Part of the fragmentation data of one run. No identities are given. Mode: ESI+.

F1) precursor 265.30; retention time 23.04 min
55.0525/4
57.0684/21
69.0672/5
71.0837/6
88.0743/14
102.0901/8
109.0999/4
116.1063/5
256.2616/100
256.2818/6
257.2603/11
257.2649/17

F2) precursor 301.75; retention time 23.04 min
57.0663/5
91.0515/4
95.0815/4
135.0409/46
161.0946/100
164.9211/5
177.0510/5
177.0566/7
203.1057/4
203.1117/6

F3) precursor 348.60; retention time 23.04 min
57.0706/16
69.0684/17
98.9809/16
109.0984/21
164.9175/26
164.9211/33
192.0956/25
192.1014/19
203.0477/16
203.0517/28
203.0557/16
210.1093/100
211.1116/16
324.3325/16
326.9620/31
326.9671/25
326.9747/16
327.0711/45
327.0762/52
327.0864/22
336.2541/18
338.3347/18

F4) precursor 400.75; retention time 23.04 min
89.0586/22
164.9211/56
180.8934/37
184.8877/38
184.8915/23
232.0889/24
283.2618/74
284.2668/31
311.2920/100
311.3019/46
312.2960/23
312.3059/24
327.0661/29
327.0737/34
385.2184/23
385.2845/25
385.2928/24
385.3011/23
399.1740/34
399.1795/38
399.1852/25
399.1908/24

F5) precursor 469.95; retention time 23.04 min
89.0546/15
133.0855/24
164.9193/23
164.9284/16
180.8877/17
184.8877/13
439.3056/11
443.1773/17
443.2010/20
443.3369/50
444.3336/14
445.2484/10
455.3109/100
456.3209/26
457.3080/15
459.1832/34
459.2855/12
459.3185/12

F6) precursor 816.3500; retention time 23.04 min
89.0586/47
133.0839/100
177.1108/59
221.1388/30
459.2855/53
503.3018/35
656.3799/28
672.5258/69
673.5382/28
677.4933/57
678.4911/31
693.4589/81
694.4463/27
694.4796/40
695.4492/27
716.5455/44
721.4993/35
721.5143/47
737.4919/34
760.5740/35
760.5972/31
781.5060/39

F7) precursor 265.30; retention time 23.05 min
55.0526/5
55.0546/5
57.0684/19
69.0684/5
71.0825/6
71.0849/5
88.0743/9
102.0901/9
256.2639/100
257.2671/15

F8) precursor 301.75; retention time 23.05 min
57.0674/7
67.0521/5
69.0695/4
81.0684/5
81.0709/4
105.0689/4
133.1017/4
135.0425/72
146.0714/5
161.0947/100
164.9194/7
177.0529/9
177.0566/10
177.0603/6
184.8877/6
203.1057/4
212.2350/4

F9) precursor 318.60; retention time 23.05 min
57.0674/6
57.0695/7
60.0797/6
135.0425/54
136.0444/5
146.0697/5
161.0947/100
162.0975/11
162.1047/6
177.0510/5
177.0547/6
311.1608/23
312.1695/7
312.3232/5
312.3332/7
312.3381/10
312.3456/10
312.3629/59
312.3679/38
313.3562/8
313.3636/11
313.3686/11

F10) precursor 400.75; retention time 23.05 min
71.0849/26
164.9121/27
164.9157/54
164.9194/54
180.8934/38
184.8839/31
184.8877/26
283.2571/61
283.2642/72
283.2713/37
311.2896/62
311.2945/100
311.3044/32
312.2935/30
327.0661/33
327.0737/32
327.0813/31
385.2322/33
393.3002/28
399.1711/28
399.1796/30
399.1852/32

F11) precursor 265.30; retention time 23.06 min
55.0536/5
57.0695/20
69.0684/4
69.0707/4
71.0837/5
71.0861/5
74.0565/4
74.0589/5
81.0684/5
88.0743/10
102.0901/9
116.1048/4
158.1505/5
256.2639/100
257.2559/5
257.2626/14
257.2671/13

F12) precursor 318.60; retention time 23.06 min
57.0684/13
89.0586/7
98.9809/8
98.9837/9
135.0425/52
135.0458/46
146.0731/6
161.0947/100
162.0958/9
162.0993/9
177.0547/9
311.1633/26
312.1695/11
312.3282/10
312.3332/10
312.3406/9
312.3530/38
312.3654/64
313.3462/8
313.3611/12
313.3661/16
313.3711/17

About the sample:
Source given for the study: Water
Method: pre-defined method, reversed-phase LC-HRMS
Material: drinking water passive sampler extract
Repository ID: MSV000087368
